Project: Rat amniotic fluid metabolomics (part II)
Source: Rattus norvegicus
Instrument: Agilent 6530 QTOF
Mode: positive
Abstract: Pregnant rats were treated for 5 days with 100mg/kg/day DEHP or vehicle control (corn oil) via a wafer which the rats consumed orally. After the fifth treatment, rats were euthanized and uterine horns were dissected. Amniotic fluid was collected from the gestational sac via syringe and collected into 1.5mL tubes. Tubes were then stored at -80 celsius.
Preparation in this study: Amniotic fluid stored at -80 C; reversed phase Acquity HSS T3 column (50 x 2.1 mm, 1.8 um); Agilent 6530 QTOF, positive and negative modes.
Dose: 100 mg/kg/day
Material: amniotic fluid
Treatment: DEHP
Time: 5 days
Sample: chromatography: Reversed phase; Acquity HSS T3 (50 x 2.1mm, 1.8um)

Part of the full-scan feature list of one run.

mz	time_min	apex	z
474.363	23.48	1.9e3	-
469.380	23.49	3.2e3	1
633.856	23.49	3.0e3	-
202.997	23.49	1.9e3	-
214.984	23.50	3.0e3	-
425.359	23.50	2.8e3	-
381.331	23.50	2.6e3	-
923.726	23.50	1.7e3	-
203.051	23.50	1.7e3	-
173.962	23.51	5.3e3	-
210.010	23.51	1.7e3	-
122.054	23.51	1.6e3	-
455.318	23.52	6.3e3	1
272.944	23.52	2.5e3	-
128.978	23.52	2.5e3	-
318.946	23.52	2.2e3	-
717.558	23.52	2.0e3	-
925.725	23.52	1.9e3	-
305.018	23.53	2.7e3	-
211.934	23.53	2.0e3	-
445.368	23.53	1.8e3	-
100.961	23.54	2.7e3	-
897.731	23.54	1.8e3	-
365.265	23.54	1.7e3	-
713.558	23.54	1.6e3	-
229.944	23.55	2.8e3	-
158.996	23.55	2.6e3	-
205.988	23.55	2.3e3	-
337.243	23.55	1.8e3	-
305.254	23.55	1.6e3	-
255.943	23.55	2.0e3	-
425.340	23.56	5.3e3	-
337.237	23.57	1.8e3	-
144.977	23.58	5.6e3	-
210.170	23.58	2.9e3	-
532.322	23.58	1.8e3	-
453.334	23.59	8.4e3	1
185.110	23.59	6.0e3	-
531.814	23.59	2.7e3	-
392.281	23.59	2.0e3	-
351.257	23.60	3.3e3	1
146.063	23.60	1.8e3	-
267.163	23.60	1.7e3	-
357.249	23.60	7.0e3	2
675.542	23.60	4.2e3	1
272.946	23.60	2.6e3	-
170.995	23.60	1.9e3	-
698.580	23.61	2.1e3	-
191.021	23.63	2.2e3	-
366.372	23.64	6.0e3	-
437.361	23.64	2.3e3	-
157.083	23.65	2.1e3	-
128.978	23.65	1.9e3	-
167.063	23.65	5.4e3	-
318.942	23.66	2.1e3	-
149.955	23.66	1.6e3	-
185.989	23.67	6.7e3	-
304.262	23.67	2.8e3	-
304.945	23.67	2.5e3	-
103.962	23.67	2.4e3	-
949.726	23.67	2.3e3	-
678.508	23.67	2.2e3	1
611.408	23.68	6.1e3	1
64.016	23.68	3.5e3	-
188.977	23.69	6.1e3	-
385.308	23.69	3.7e3	-
117.959	23.69	2.2e3	-
272.944	23.70	2.8e3	-
379.251	23.70	1.9e3	-
210.008	23.70	1.7e3	-
185.110	23.70	6.1e3	-
412.234	23.70	2.4e3	-
290.931	23.70	2.2e3	-
450.791	23.70	2.0e3	2
923.018	23.70	1.9e3	-
182.972	23.71	5.5e3	-
723.543	23.71	4.6e3	1
161.971	23.71	3.3e3	-
713.563	23.71	1.8e3	-
854.729	23.72	3.1e3	1
100.962	23.72	2.9e3	-
929.755	23.72	2.3e3	-
202.998	23.72	2.0e3	-
178.950	23.73	2.6e3	-
365.264	23.73	1.8e3	-
309.211	23.74	2.8e3	-
133.970	23.74	2.0e3	-
239.149	23.75	1.8e3	-
203.053	23.75	1.8e3	-
907.772	23.75	7.5e3	-
272.947	23.76	3.3e3	-
255.944	23.76	2.3e3	-
167.064	23.77	5.5e3	-
371.740	23.77	3.3e3	-
170.988	23.77	2.1e3	-
127.980	23.79	6.3e3	-
318.943	23.79	2.1e3	-
286.931	23.79	1.9e3	-
449.366	23.80	3.7e3	-
423.343	23.80	2.0e3	-
689.553	23.80	1.8e3	-
379.262	23.80	4.1e3	2
364.256	23.80	3.6e3	-
395.224	23.80	2.6e3	-
728.569	23.80	1.7e3	-
467.207	23.80	1.7e3	-
229.944	23.81	2.8e3	-
323.226	23.81	2.2e3	-
369.352	23.82	8.1e3	-
915.740	23.82	6.2e3	1
263.681	23.82	5.0e3	2
531.336	23.82	2.9e3	-
719.573	23.82	2.5e3	1
485.344	23.82	1.7e3	-
318.269	23.83	2.0e3	-
338.342	23.83	1.9e3	-
97.972	23.83	1.9e3	-
210.150	23.84	3.5e3	-
569.385	23.85	3.3e3	1
754.540	23.85	2.8e3	1
647.371	23.85	2.0e3	-
190.978	23.85	1.8e3	-
396.747	23.85	3.3e3	-
117.957	23.85	2.0e3	-
453.337	23.86	5.2e3	-
423.344	23.86	2.7e3	-
142.030	23.86	2.3e3	-
369.765	23.87	6.5e3	2
318.946	23.88	2.4e3	-
701.574	23.88	2.4e3	-
304.946	23.88	2.3e3	1
170.992	23.88	1.9e3	-
447.350	23.88	1.8e3	-
363.305	23.89	4.6e3	-
381.317	23.89	2.5e3	-
730.543	23.90	3.3e3	1
365.318	23.90	5.0e3	-
853.724	23.90	4.6e3	-
152.947	23.90	4.0e3	-
384.748	23.90	3.8e3	2
502.216	23.90	2.6e3	1
155.128	23.90	2.5e3	-
698.583	23.90	2.1e3	-
901.723	23.90	2.0e3	-
382.323	23.91	7.1e3	1
752.530	23.91	1.8e3	-
394.760	23.92	2.0e3	-
304.260	23.93	2.5e3	-
849.694	23.93	2.1e3	1
267.169	23.93	1.8e3	-
146.061	23.93	1.7e3	-
899.713	23.94	3.1e3	1
304.943	23.95	2.2e3	-
133.967	23.95	1.8e3	-
210.009	23.95	1.8e3	-
712.555	23.95	3.2e3	1
323.227	23.95	2.2e3	1
927.740	23.95	1.8e3	1
908.775	23.96	4.9e3	1
409.755	23.96	4.1e3	2
780.549	23.96	3.1e3	1
343.195	23.96	2.5e3	-
409.753	23.97	4.7e3	2
128.979	23.97	2.3e3	-
290.933	23.97	2.1e3	-
170.989	23.97	2.1e3	-
447.382	23.97	1.7e3	-
711.551	23.98	6.2e3	-
897.726	23.98	1.9e3	-
410.252	23.98	1.9e3	2
558.485	23.99	1.9e3	-
445.367	23.99	1.8e3	-
205.990	24.00	2.0e3	-
802.535	24.01	4.3e3	1
407.768	24.01	2.1e3	-
781.534	24.01	2.1e3	-
128.977	24.01	1.9e3	-
423.253	24.01	1.7e3	-
267.164	24.01	1.7e3	-
756.545	24.02	5.8e3	2
778.530	24.02	5.2e3	1
799.536	24.02	3.3e3	-
408.243	24.02	3.1e3	-
379.251	24.02	2.4e3	-
776.576	24.02	1.9e3	-
400.254	24.02	1.9e3	-
181.969	24.02	1.6e3	-
401.764	24.03	7.2e3	2
783.516	24.03	6.8e3	1
798.544	24.03	6.2e3	-
381.250	24.03	4.7e3	-
805.503	24.03	3.9e3	1
373.261	24.03	3.8e3	-
495.017	24.03	3.4e3	3
795.518	24.03	2.7e3	-
855.525	24.03	2.7e3	1
731.535	24.03	2.5e3	-
741.531	24.03	2.3e3	1
788.024	24.03	2.2e3	-
409.227	24.03	1.9e3	-
752.029	24.03	1.8e3	-
776.569	24.03	1.7e3	-
782.534	24.03	1.7e3	-
402.760	24.03	1.6e3	-
777.511	24.04	3.7e3	-
790.533	24.04	2.8e3	2
100.961	24.04	2.5e3	-
830.563	24.05	6.3e3	1
752.529	24.05	3.9e3	1
724.567	24.05	6.3e3	-
434.761	24.05	4.6e3	2
481.401	24.06	2.7e3	-
437.361	24.07	2.2e3	-
136.064	24.07	2.0e3	-
384.750	24.07	1.9e3	-
97.970	24.07	1.8e3	-
201.012	24.07	1.7e3	-
304.945	24.08	2.4e3	-
318.948	24.08	2.2e3	-
390.369	24.08	2.2e3	-
852.710	24.08	1.8e3	-
786.489	24.10	3.1e3	-
286.930	24.10	1.9e3	-
828.553	24.11	5.3e3	1
796.509	24.11	4.1e3	1
806.569	24.11	3.8e3	1
790.504	24.11	2.8e3	1
736.568	24.11	1.9e3	-
382.734	24.11	1.7e3	-
167.063	24.11	5.3e3	-
422.762	24.11	4.5e3	2
381.735	24.11	2.9e3	2
437.729	24.11	2.6e3	2
191.021	24.11	2.2e3	-
168.015	24.11	2.0e3	-
424.727	24.11	1.7e3	-
178.950	24.12	2.3e3	-
778.540	24.12	2.0e3	1
397.755	24.13	2.4e3	2
309.208	24.15	2.5e3	-
185.110	24.16	5.8e3	-
756.556	24.16	2.2e3	-
127.981	24.16	6.0e3	-
438.347	24.16	5.3e3	1
853.723	24.16	4.6e3	-
367.335	24.16	4.0e3	1
730.590	24.16	3.8e3	-
751.571	24.16	3.5e3	1
416.364	24.16	2.3e3	1
415.356	24.16	2.3e3	-
133.969	24.16	2.0e3	-
384.273	24.17	8.2e3	2
144.978	24.17	5.2e3	-
481.402	24.17	3.8e3	-
182.971	24.18	4.7e3	-
272.947	24.18	3.4e3	-
485.360	24.18	3.0e3	1
849.695	24.18	2.1e3	-
318.944	24.18	2.0e3	-
286.930	24.18	1.9e3	-
170.992	24.19	1.9e3	-
711.552	24.20	4.6e3	1
117.956	24.20	2.0e3	-
469.365	24.21	6.2e3	1
128.977	24.21	1.8e3	-
450.733	24.22	3.2e3	-
755.030	24.22	1.8e3	-
393.743	24.22	1.7e3	-
816.510	24.23	3.5e3	1
394.743	24.23	3.1e3	1
395.230	24.23	2.9e3	-
751.550	24.23	2.7e3	1
437.735	24.23	2.4e3	2
387.752	24.23	1.9e3	-
752.028	24.23	1.8e3	-
822.523	24.24	6.0e3	1
812.498	24.24	4.1e3	1
373.271	24.24	3.2e3	2
738.551	24.24	2.3e3	-
205.988	24.24	2.3e3	-
381.260	24.24	2.0e3	-
795.562	24.24	1.8e3	-
789.545	24.25	2.3e3	1
414.253	24.25	1.9e3	2
561.396	24.25	1.9e3	-
473.347	24.25	1.6e3	-
764.527	24.26	2.9e3	1
786.516	24.26	2.2e3	-
146.956	24.26	3.3e3	-
896.537	24.27	2.2e3	1
807.568	24.28	7.1e3	-
383.331	24.28	2.2e3	-
142.029	24.28	2.1e3	-
286.931	24.28	2.1e3	-
384.337	24.29	4.0e3	1
739.572	24.29	3.7e3	-
378.272	24.29	3.6e3	2
136.062	24.29	1.9e3	-
367.335	24.30	6.9e3	1
365.318	24.30	5.5e3	1
717.590	24.30	3.4e3	-
127.979	24.31	6.3e3	-
178.951	24.32	2.0e3	-
389.739	24.33	5.0e3	2
740.534	24.33	4.6e3	-
762.510	24.33	2.3e3	-
477.387	24.33	1.7e3	-
462.741	24.34	3.7e3	2
420.748	24.34	2.2e3	2
128.977	24.34	2.2e3	-
343.198	24.34	2.1e3	-
412.762	24.34	2.0e3	-
866.523	24.35	6.3e3	1
801.543	24.35	5.6e3	2
419.748	24.35	4.2e3	2
874.516	24.35	3.0e3	-
856.503	24.35	2.7e3	1
810.529	24.35	2.7e3	2
591.263	24.35	2.5e3	1
343.194	24.35	2.2e3	-
876.473	24.35	1.8e3	-
779.542	24.35	1.7e3	2
475.741	24.36	5.0e3	2
361.167	24.36	4.1e3	-
884.498	24.36	3.8e3	1
958.483	24.36	1.9e3	1
363.166	24.36	1.9e3	-
470.726	24.36	1.8e3	2
820.533	24.36	1.8e3	-
812.530	24.36	2.2e3	-
792.549	24.37	4.1e3	2
789.542	24.37	2.6e3	2
158.996	24.37	2.3e3	-
742.539	24.38	4.7e3	1
379.755	24.38	2.7e3	2
720.557	24.38	2.6e3	-
838.514	24.39	4.9e3	1
827.607	24.39	4.4e3	-
854.566	24.39	3.9e3	-
781.049	24.39	3.6e3	-
463.743	24.39	3.5e3	2
450.742	24.39	2.4e3	2
860.503	24.39	1.9e3	1
414.751	24.39	1.8e3	-
848.540	24.40	6.0e3	-
422.290	24.40	4.6e3	2
842.524	24.40	3.4e3	1
828.595	24.40	2.8e3	-
407.748	24.40	2.6e3	2
732.566	24.40	2.5e3	1
405.313	24.40	2.2e3	-
934.493	24.40	1.7e3	-
400.761	24.40	1.7e3	-
435.772	24.41	2.1e3	-
777.548	24.41	1.9e3	2
290.934	24.43	2.2e3	-
202.997	24.44	2.1e3	-
190.977	24.44	1.6e3	-
178.950	24.45	2.1e3	-
128.977	24.45	2.0e3	-
766.542	24.46	6.6e3	1
826.617	24.46	2.8e3	1
170.990	24.46	2.1e3	-
788.524	24.46	2.6e3	-
899.709	24.47	2.2e3	-
898.558	24.47	2.1e3	1
100.963	24.47	2.0e3	-
714.546	24.47	2.0e3	-
295.196	24.48	2.4e3	-
155.127	24.48	2.3e3	-
712.556	24.48	2.3e3	-
210.009	24.48	1.8e3	-
365.756	24.48	1.7e3	-
127.980	24.50	6.1e3	-
309.209	24.50	2.6e3	-
295.193	24.50	2.5e3	-
392.762	24.50	2.4e3	-
451.376	24.51	2.6e3	-
746.571	24.51	2.6e3	-
445.368	24.51	3.8e3	1
323.225	24.51	1.8e3	-
770.513	24.52	5.0e3	1
515.371	24.52	3.5e3	-
395.230	24.52	2.5e3	-
191.021	24.52	2.1e3	-
117.960	24.52	2.0e3	-
926.755	24.52	2.0e3	-
535.439	24.52	1.8e3	-
167.064	24.53	5.4e3	-
100.961	24.53	2.3e3	-
157.083	24.53	2.2e3	-
286.928	24.53	2.0e3	-
133.968	24.53	1.9e3	-
411.769	24.54	6.8e3	-
158.995	24.54	2.3e3	-
205.988	24.54	1.9e3	-
304.947	24.55	2.5e3	-
272.949	24.56	3.2e3	-
290.934	24.56	2.1e3	-
586.517	24.56	1.7e3	1
